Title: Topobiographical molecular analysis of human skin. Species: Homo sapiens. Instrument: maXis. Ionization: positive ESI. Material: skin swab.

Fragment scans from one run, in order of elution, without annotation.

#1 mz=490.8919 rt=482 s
115.1114 34
117.0912 16
173.1540 51
174.1575 14
185.1348 7
214.1557 28
231.1951 26
233.1776 10
241.1987 7
243.1763 17
269.7188 17
272.1978 22
289.2376 9
298.7409 12
327.7626 7
481.8717 100
482.3720 64
482.8753 25
484.3494 89
484.8496 39
485.3551 8
490.8896 20

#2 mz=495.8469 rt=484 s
115.1122 29
117.0907 9
173.1542 47
174.1568 6
185.1345 20
214.1552 33
231.1953 14
233.1755 6
243.1762 32
272.1967 21
272.6995 9
289.2397 5
301.2192 12
347.2757 6
484.3498 81
484.8503 62
485.3522 25
485.8557 6
492.8619 96
493.3639 91
493.8651 30
495.8422 100

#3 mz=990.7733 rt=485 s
123.0449 8
173.1561 5
179.0699 7
200.0345 7
231.1934 10
311.2991 6
339.3271 7
347.2801 9
389.1757 6
546.8310 6
577.5444 6
608.3807 6
681.1486 7
694.4810 7
967.7021 11
986.6827 15
987.6657 4
990.7667 100

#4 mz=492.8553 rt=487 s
115.1117 31
117.0915 8
173.1545 62
175.1341 8
214.1535 22
231.1940 25
241.2002 7
243.1759 23
269.7177 14
272.1963 32
272.6986 13
289.2360 12
298.7395 7
301.2213 8
481.8712 78
482.3724 47
484.3492 83
484.8524 50
485.3506 14
490.3857 14
490.8872 15
492.8617 100

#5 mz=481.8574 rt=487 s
115.1126 55
116.1146 14
117.0907 26
157.1208 18
173.1532 100
174.1568 41
175.1324 27
185.1353 26
214.1528 15
231.1941 39
232.1955 23
233.1718 24
241.1995 14
269.7183 45
289.2401 36
291.2175 16
298.7485 27
299.2430 14
301.2206 18
311.2195 13
327.7654 17
385.8094 17

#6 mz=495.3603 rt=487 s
115.1109 9
173.1536 48
174.1562 14
185.1333 15
214.1539 46
231.1960 22
243.1781 32
272.1982 16
272.6984 9
301.2187 14
301.7222 12
331.2170 8
331.2479 8
371.2421 9
447.2883 8
484.3499 100
484.8505 56
485.3554 31
485.8569 8
492.3294 10
492.8627 98
493.3623 58

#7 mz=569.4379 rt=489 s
157.1227 25
206.1402 6
215.1649 10
233.1757 8
261.7144 8
270.7169 6
290.7273 6
291.2281 6
293.2169 5
315.8726 5
320.2515 8
322.7326 6
348.7675 6
436.3425 5
560.9191 29
561.4203 28
561.9169 10
562.4427 8
563.3966 20
563.9025 12
564.4034 8
569.4333 100

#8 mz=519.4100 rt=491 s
115.1106 25
117.0902 13
173.1530 43
175.1387 9
214.1530 10
231.1954 11
233.1751 9
243.1806 18
269.7138 10
272.1939 14
289.2362 12
299.2371 11
327.7588 18
349.2595 10
356.7881 10
510.8936 66
511.3943 44
511.8929 13
512.3942 10
513.3721 27
514.3753 9
519.4030 100

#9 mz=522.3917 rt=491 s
117.0900 19
173.1553 27
175.1341 26
214.1609 24
231.1975 23
243.1759 31
269.7216 19
272.6954 21
299.2379 22
327.7626 28
510.8913 84
511.3950 100
511.8965 21
512.3978 19
513.3735 75
513.8759 38
514.3729 22
514.8820 28
519.4085 42
519.9069 65
520.4056 31
522.3884 89

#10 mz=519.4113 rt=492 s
115.1118 16
117.0902 9
173.1542 36
175.1318 7
214.1565 8
231.1938 21
233.1750 14
243.1753 12
269.7198 17
298.7383 16
299.2412 9
328.2590 8
330.2395 8
347.2771 7
405.3163 7
510.8929 100
511.3939 60
511.8961 16
512.3972 10
513.3687 31
513.8716 18
519.4055 64

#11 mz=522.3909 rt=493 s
115.1114 21
117.0911 15
173.1533 57
175.1310 11
214.1557 28
231.1948 25
243.1750 15
269.7166 14
272.1971 18
272.7004 12
298.7383 17
301.2157 12
510.8919 82
511.3934 69
511.8933 25
513.3693 63
513.8714 46
514.3716 22
519.4048 69
519.9077 53
520.4067 19
522.3831 100

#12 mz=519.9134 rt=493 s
115.1119 15
117.0914 12
173.1528 33
175.1336 5
214.1542 9
231.1950 14
233.1738 7
243.1764 12
269.7193 14
272.1962 8
289.2374 7
298.7395 12
301.7191 5
327.7592 7
330.2371 7
510.8912 100
511.3926 50
511.8959 18
512.3939 7
513.3688 45
513.8692 23
519.9064 32

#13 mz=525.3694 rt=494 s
115.1119 15
116.1153 6
173.1532 29
174.1565 6
185.1333 8
214.1536 23
231.1955 10
232.1979 7
243.1783 12
272.1959 19
289.2358 5
330.2354 6
330.7368 5
513.3669 36
513.8702 58
514.3723 22
514.8777 6
521.8826 51
522.3834 100
522.8851 62
523.3845 20
525.3672 44

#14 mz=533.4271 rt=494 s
115.1124 19
141.1120 20
173.1540 18
191.1703 12
231.1957 15
280.1825 12
281.1782 12
348.2768 23
423.1817 15
521.3480 18
524.9083 85
525.4070 20
525.9122 17
526.4130 19
529.8751 15
530.3436 25
530.3554 23
530.7706 19
530.8655 25
531.3425 26
531.8438 17
533.4204 100

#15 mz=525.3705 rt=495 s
115.1109 11
117.0909 9
173.1546 26
174.1557 6
185.1349 6
214.1555 21
231.1955 7
243.1756 16
272.1952 8
272.6980 7
301.7183 10
302.2230 5
369.2653 5
513.3683 21
513.8709 57
514.3743 25
514.8744 10
521.8834 60
522.3853 100
522.8858 67
523.3870 25
525.3627 49

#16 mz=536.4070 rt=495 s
115.1096 10
116.8526 8
117.0929 11
173.1569 9
184.9569 9
231.2043 9
300.2436 9
302.8121 9
347.2831 14
487.7625 9
511.4080 10
513.8774 15
514.3735 9
524.9061 21
525.4079 28
525.9060 24
530.4090 9
533.3547 43
533.4202 26
533.9241 42
534.4286 14
536.4012 100

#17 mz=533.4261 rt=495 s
115.1114 14
117.0917 5
173.1558 12
231.1956 6
235.1908 6
289.2319 6
310.2051 5
510.8875 10
511.3917 6
513.3687 7
513.8688 8
521.8620 6
522.3565 12
524.9064 30
525.4114 22
525.9050 8
530.3511 24
530.8399 13
531.3416 15
531.3796 9
531.8422 19
533.4200 100

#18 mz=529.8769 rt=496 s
107.9675 11
115.1113 11
117.0911 15
173.1539 31
175.1275 11
176.0733 11
209.0070 12
247.0490 17
249.0674 18
251.1635 12
254.7218 11
280.1827 14
290.2451 11
291.2128 17
356.7766 12
521.3538 77
521.8579 58
522.3560 16
522.8542 17
524.9045 59
526.3564 12
529.8702 100

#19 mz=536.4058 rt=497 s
115.1091 9
149.0061 4
173.1550 9
231.1894 9
233.1737 4
269.7132 4
270.7067 5
307.7451 4
312.7527 4
475.8062 4
510.8889 4
511.3916 6
513.8674 6
524.9041 16
525.4099 14
532.8558 6
533.3523 15
533.4225 41
533.8578 7
533.9232 50
534.4239 21
536.4001 100

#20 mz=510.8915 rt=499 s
115.1126 34
117.0895 26
173.1535 100
174.1564 20
175.1318 34
185.1334 14
214.1538 22
231.1960 39
233.1759 27
234.1746 11
241.2012 11
243.1766 12
251.1859 13
269.7206 27
272.1967 13
289.2374 14
298.7394 22
301.2177 11
327.7625 16
349.2540 11
463.3693 11
510.8927 71

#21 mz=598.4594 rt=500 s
115.0723 10
157.1205 17
175.1355 8
206.1398 14
215.1665 15
235.1573 9
235.1786 8
257.9367 8
264.1781 7
290.7193 8
291.2317 13
319.7531 7
373.9025 7
438.8039 8
469.3136 8
579.0498 7
589.9370 33
590.4396 37
590.9357 17
592.4238 17
592.9242 15
598.4529 100

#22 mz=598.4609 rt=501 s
157.1227 13
215.1625 7
233.1696 6
250.8686 4
261.7067 5
262.2053 6
291.2317 4
302.7018 5
378.2825 4
389.2852 4
391.1900 4
589.9394 18
590.4433 19
590.9398 5
591.4359 3
592.4136 24
592.9173 9
593.4150 5
593.5687 5
593.9127 3
595.8782 4
598.4550 100

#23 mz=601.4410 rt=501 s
115.0751 29
157.1255 21
164.9199 12
273.2050 12
290.7288 15
309.2466 15
331.2090 12
371.2393 12
393.0876 13
425.3280 15
442.2214 13
447.2821 12
540.9123 13
541.4323 12
557.0970 12
590.4438 26
590.9579 16
592.4222 29
593.9224 19
598.4506 81
598.9504 100
599.4500 40

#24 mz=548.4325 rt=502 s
115.1117 39
117.0936 16
173.1533 30
175.1356 12
214.1548 9
231.1963 20
233.1725 17
241.1973 9
249.2402 9
270.2215 13
272.7092 9
298.7395 32
301.2306 10
405.3233 9
539.9130 75
540.4177 54
540.9215 11
542.3278 9
542.3851 41
542.8903 18
546.3575 10
548.4288 100

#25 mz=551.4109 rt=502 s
115.1125 28
117.0892 16
173.1564 19
174.1568 16
231.1957 21
233.1799 16
269.7142 25
320.9881 15
330.7389 23
347.2874 15
405.3300 19
539.9144 100
540.4162 68
540.9098 43
542.3899 36
542.8961 20
543.0508 14
543.3923 16
548.4286 93
548.9301 98
549.4281 30
551.4040 97

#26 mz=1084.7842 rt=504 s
173.1521 11
329.1716 10
702.7571 8
1064.8370 12
1079.8351 17
1080.8237 32
1081.8195 10
1082.0137 8
1082.8406 10
1084.7805 100

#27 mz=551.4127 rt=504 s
115.1124 14
117.0907 9
173.1534 35
175.1340 7
214.1554 15
231.1949 16
233.1750 14
243.1763 14
269.7203 14
272.1982 14
289.2395 7
539.9128 48
540.4141 58
540.9163 33
541.4153 11
542.3897 38
542.8896 28
543.3945 12
548.4263 66
548.9287 78
549.4286 35
551.4061 100

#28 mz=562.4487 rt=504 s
148.0466 6
173.1558 11
184.8895 6
231.1933 9
251.1583 7
284.8209 6
309.2065 6
337.1037 5
365.1469 6
370.7950 6
408.7554 6
438.3416 5
550.8873 7
553.9261 12
554.4261 6
554.9264 6
558.8929 10
559.1495 5
559.8967 9
560.3896 9
560.8620 6
562.4418 100

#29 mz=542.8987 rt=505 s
115.1114 35
117.0918 43
173.1546 81
174.1588 18
175.1327 22
185.1319 26
214.1544 25
231.1956 61
233.1751 22
241.2016 17
243.1752 25
269.7181 38
270.2229 21
272.1943 24
298.7419 27
301.2159 24
301.7159 18
405.3221 17
539.9149 63
540.4141 100
540.9206 44
542.8989 21

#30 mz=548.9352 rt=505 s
115.1116 17
117.0916 16
173.1534 25
175.1326 5
214.1551 6
231.1951 10
233.1757 8
243.1765 7
269.7196 14
272.1978 6
298.7405 11
299.2419 5
327.7620 7
356.7823 4
539.9131 100
540.4159 63
540.9161 26
542.3907 26
542.8918 19
543.3932 6
548.9287 80

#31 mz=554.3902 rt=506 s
115.1120 8
173.1540 17
185.1333 7
214.1547 14
231.1970 8
243.1770 7
272.1965 12
272.6967 7
301.2164 7
301.7187 8
371.2423 5
542.3911 22
542.8924 32
543.3927 16
543.8989 7
550.9048 70
551.4067 100
551.9070 72
552.4058 33
554.3843 50

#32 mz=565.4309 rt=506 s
117.0922 17
173.1506 21
174.1817 6
231.1970 9
289.2370 5
347.2865 8
362.8331 5
486.7141 6
540.1145 5
540.4174 9
542.3803 6
553.9300 21
554.4382 11
554.9326 21
555.4322 6
557.2236 7
561.3565 6
561.8715 9
562.3707 8
562.4416 75
562.9425 100
563.4429 46

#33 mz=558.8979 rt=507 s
115.1127 37
173.1547 46
233.1741 37
236.2224 13
249.0453 25
252.1802 13
261.2038 13
280.1855 19
289.2326 16
309.2045 22
338.2326 13
463.4025 13
487.8638 15
502.3336 15
540.4259 19
540.9230 14
547.9512 18
550.3742 100
550.8771 57
551.3769 50
553.9247 54
554.4269 37

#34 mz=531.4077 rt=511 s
115.1133 29
117.0910 48
157.1205 12
173.1531 100
174.1550 9
175.1328 50
176.1345 10
203.1656 12
204.1522 10
231.1961 23
232.1931 14
233.1756 61
234.1796 12
261.2079 11
273.2079 9
289.2362 13
291.2184 29
349.2606 23
407.2984 19
465.3418 11
523.3852 13
531.4039 12

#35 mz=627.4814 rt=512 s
115.0738 4
117.0905 4
157.1223 6
206.1428 4
215.1671 5
216.1669 4
233.1815 7
235.1573 4
264.8928 4
290.7231 4
291.2233 6
293.2097 4
326.2526 4
332.8211 4
377.7839 5
554.3707 4
618.9595 14
619.4622 17
619.9791 5
621.4362 7
621.9360 6
627.4756 100

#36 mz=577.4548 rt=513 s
115.1140 7
117.0914 22
173.1539 18
224.8759 8
231.1985 12
233.1727 11
241.1855 7
253.1599 7
272.2011 7
298.7394 12
310.2193 7
328.2594 7
347.2790 7
349.2535 7
454.8571 7
532.8939 7
568.9344 57
569.4307 54
569.9287 21
571.4090 27
571.9081 22
577.4464 100

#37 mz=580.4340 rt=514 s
115.1118 9
117.0899 6
173.1536 19
174.1598 4
231.1928 11
233.1781 9
241.2030 8
243.1771 5
269.7171 11
301.2218 5
327.7644 13
328.2629 6
330.7357 6
568.9340 29
569.4346 32
569.9365 11
571.4107 13
571.9120 13
577.4462 35
577.9473 84
578.4512 40
580.4264 100

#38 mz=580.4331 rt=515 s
115.1127 11
117.0911 7
173.1537 30
175.1347 7
214.1551 6
231.1955 14
233.1761 8
243.1761 11
272.1967 7
298.7412 10
299.2414 7
330.2372 7
568.9355 28
569.4344 45
569.9388 34
570.4344 7
571.4102 23
571.9152 21
577.4469 86
577.9505 100
578.4470 52
580.4258 96

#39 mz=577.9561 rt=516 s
115.1115 21
117.0910 17
173.1538 22
175.1324 10
231.1966 15
233.1741 5
241.2006 6
243.1746 8
269.7179 12
272.1989 9
298.7398 11
299.2459 6
327.7628 8
385.8028 5
405.3226 5
568.9325 57
569.4368 40
569.9375 18
571.4113 18
571.9149 13
572.9188 4
577.9504 100

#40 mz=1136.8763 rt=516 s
117.0870 6
156.0774 6
159.1399 6
173.1553 10
177.1539 7
231.1938 5
461.0941 7
582.4175 7
1119.8469 5
1133.6841 10
1136.8647 100

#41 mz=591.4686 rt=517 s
115.1085 4
173.1537 4
238.2003 2
312.7599 2
327.7657 2
362.9198 2
521.5176 2
568.9299 5
579.3951 2
579.8875 6
580.3947 3
580.9452 3
581.4005 2
582.9446 7
583.4507 14
583.9513 2
584.4511 3
587.9156 7
588.4067 11
588.9039 5
589.4218 5
591.4651 100

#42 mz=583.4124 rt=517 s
115.1121 7
117.0907 6
173.1533 15
214.1545 10
231.1955 7
243.1757 15
272.1970 7
272.6998 5
301.2157 10
331.2438 4
371.2414 5
429.2820 5
571.4112 17
571.9138 28
572.4141 14
572.9197 5
579.9257 78
580.4281 100
580.9282 83
581.4285 30
583.4075 49

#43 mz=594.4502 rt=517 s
102.0978 4
111.1156 6
115.1110 8
117.0880 7
173.1526 7
231.1927 5
291.2120 4
367.2656 4
569.4396 7
582.9456 24
583.3148 4
583.4572 23
583.9546 7
590.8915 7
591.4630 87
591.9644 100
592.4648 43
594.4429 38

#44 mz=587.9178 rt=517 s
115.0820 8
115.1116 10
117.0899 8
155.0705 8
159.1322 7
173.1513 14
184.8784 8
222.1411 7
280.6952 8
365.1221 7
368.2646 10
543.7842 8
569.4324 10
579.3947 21
579.8995 14
582.9493 37
583.3964 7
583.4512 17
583.9541 10
584.4131 10
585.4365 7
587.9130 100

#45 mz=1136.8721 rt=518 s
115.0756 1
115.1121 2
117.0914 3
145.9061 1
173.1543 3
174.1577 1
175.1295 1
231.1499 1
231.1959 2
289.2306 2
291.2382 1
309.2778 2
310.2785 1
343.8497 1
347.2744 2
696.5402 1
714.5158 1
843.5957 1
1119.8481 2
1120.8224 1
1123.7382 1
1136.8594 100

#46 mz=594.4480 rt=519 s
115.1086 5
173.1548 11
231.1958 8
568.9364 5
582.9458 14
583.4501 16
583.9506 5
590.8918 5
591.4628 92
591.9035 4
591.9637 100
592.4669 62
594.4435 57

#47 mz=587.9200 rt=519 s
115.1130 16
117.0904 8
173.1529 19
231.1966 11
233.1775 5
289.2288 6
309.2086 5
309.7015 6
347.2767 5
370.8041 6
447.2522 5
568.9341 13
569.4406 7
579.3947 24
579.8997 21
580.4009 8
580.8964 5
582.9473 46
583.4539 15
584.4090 10
584.9778 6
587.9112 100

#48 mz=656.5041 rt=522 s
115.0779 10
117.0902 9
157.1223 16
175.1322 9
177.1145 9
197.9171 10
204.1637 9
222.8503 10
366.9311 10
398.3677 9
415.8202 9
573.0236 9
574.7382 9
582.4031 35
582.9047 30
583.4116 13
598.3790 9
617.3530 10
633.8723 11
649.5096 13
652.8631 11
656.4960 100

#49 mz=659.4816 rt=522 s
117.0905 8
157.1203 20
234.1828 9
269.8668 8
273.2117 7
319.7426 9
353.2379 7
402.7925 8
482.2858 8
582.4020 23
582.8991 25
600.1992 8
622.0449 8
645.0180 7
647.9807 7
648.9811 14
650.4509 9
656.4953 100
656.9283 8
656.9971 49
657.4943 20
659.4730 49

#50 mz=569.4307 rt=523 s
115.1116 50
117.0914 17
173.1538 100
174.1566 10
175.1331 16
214.1562 18
231.1958 42
233.1755 23
241.1988 9
243.1766 22
269.7194 44
270.2229 15
272.1976 19
272.7004 8
289.2370 17
291.2183 9
298.7415 31
299.2427 11
301.2174 13
327.7609 18
356.7826 9
569.4368 66

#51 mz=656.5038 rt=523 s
115.0734 33
117.0929 57
157.1208 52
233.1769 48
283.2610 38
284.8210 33
290.7367 32
309.1104 36
329.2509 48
348.7709 46
447.3199 33
488.3386 32
531.9171 33
582.3995 59
583.3915 33
639.5359 36
647.9804 100
648.4876 79
648.9862 43
650.4573 41
650.9543 49
654.9728 35

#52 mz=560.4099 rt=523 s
115.1118 30
116.1154 16
117.0910 33
173.1534 100
174.1597 17
175.1338 32
204.1564 13
231.1947 67
232.1896 13
233.1749 54
291.2160 64
292.2247 14
349.2618 28
350.2654 10
407.2957 26
409.2949 9
425.3104 13
465.3369 15
474.3417 11
523.3812 16
524.3778 9
541.4003 9

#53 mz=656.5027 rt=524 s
115.0727 8
117.0889 8
157.1250 12
173.1207 6
213.1520 5
215.1631 7
272.2659 5
313.1959 6
331.2379 6
436.8279 6
469.3147 7
582.4030 6
582.9029 8
583.3959 6
639.3798 5
647.9826 26
648.0558 7
648.4755 16
650.4539 7
650.5128 6
650.9692 5
656.4960 100

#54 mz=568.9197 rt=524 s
115.1114 42
117.0912 29
173.1541 100
174.1560 15
185.1313 15
214.1559 21
231.1966 37
232.1984 13
233.1754 36
243.1748 24
251.1840 14
269.7188 49
270.2209 16
272.1928 23
289.2367 18
291.2192 12
298.7403 28
327.7611 12
328.2648 15
347.2757 12
356.7829 14
405.3191 17

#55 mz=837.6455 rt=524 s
109.1067 6
151.0688 8
221.1439 7
227.2021 11
228.2032 5
255.2318 5
300.8540 7
305.1730 6
310.2823 7
431.9467 7
441.3522 6
582.8882 7
637.4543 11
643.1759 6
833.7051 8
837.6429 100

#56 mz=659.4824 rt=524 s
99.0811 8
115.0736 7
157.1268 22
158.1208 8
215.1613 16
233.1693 8
261.7151 9
264.1813 9
349.2722 9
349.7665 8
354.8303 9
429.2799 7
647.9830 21
648.4830 10
649.4730 8
656.2910 8
656.4945 100
656.7036 7
656.9941 64
657.1755 7
657.4963 42
659.4739 74

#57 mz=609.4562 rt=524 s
115.1110 13
173.1520 42
174.1575 8
233.1708 8
241.1986 9
252.1857 8
270.2227 10
281.0754 8
291.2160 12
311.2181 9
561.4086 8
597.9575 12
598.4546 31
598.9631 13
599.4441 16
600.4299 24
600.9380 12
601.4339 12
606.4710 73
606.9706 100
607.4765 52
609.4490 80

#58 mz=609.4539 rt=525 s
115.1115 6
116.1153 4
173.1547 8
231.1919 7
233.1737 4
269.7189 8
272.1931 4
299.2424 5
327.7566 4
347.2789 4
582.9023 4
597.9538 23
598.4586 15
598.9575 9
599.4530 6
600.9328 5
606.4673 65
606.9700 100
607.4743 34
609.4487 51

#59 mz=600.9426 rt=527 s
115.1106 32
117.0918 15
173.1522 54
175.1304 23
203.1675 15
214.1528 23
231.1953 39
232.1973 19
233.1756 34
243.1732 26
251.1823 14
269.7188 48
272.1938 18
289.2380 17
298.7422 46
299.2449 20
301.7162 18
328.7626 14
597.9537 47
598.4579 100
598.9559 64
600.9353 17

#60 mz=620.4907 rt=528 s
115.1142 4
117.0912 3
146.9962 2
173.1513 4
231.1953 2
272.2003 1
291.2224 1
300.2508 2
349.2536 2
525.3983 2
597.9557 2
598.4607 2
602.0267 2
608.9188 2
611.9739 5
612.4711 11
612.9724 2
616.9390 4
617.4378 6
617.9269 3
618.4235 5
620.4854 100

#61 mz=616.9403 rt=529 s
115.1106 9
117.0901 11
173.1537 11
175.1339 8
231.1928 7
305.0931 6
348.2585 6
385.7940 6
483.3571 7
540.9078 6
561.3424 6
597.9631 10
598.4507 6
608.4186 7
608.8510 8
608.9191 15
611.9723 16
612.4767 26
612.9670 10
613.4315 15
614.4803 10
616.9346 100

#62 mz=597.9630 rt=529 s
115.1119 28
117.0907 16
173.1536 65
174.1579 10
175.1327 12
231.1959 29
233.1748 30
241.2004 9
243.1759 7
269.7205 34
270.2206 13
272.1955 13
289.2366 11
291.2159 7
298.7400 25
299.2439 9
301.2187 11
327.7619 22
328.2655 7
347.2799 9
405.3199 7
597.9546 100

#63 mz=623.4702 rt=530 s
115.1116 9
117.0904 6
173.1547 6
231.1929 5
289.2362 7
611.9715 12
612.4710 6
612.9754 5
619.9147 7
620.4094 5
620.4850 100
620.9865 88
621.4875 44
623.4619 61
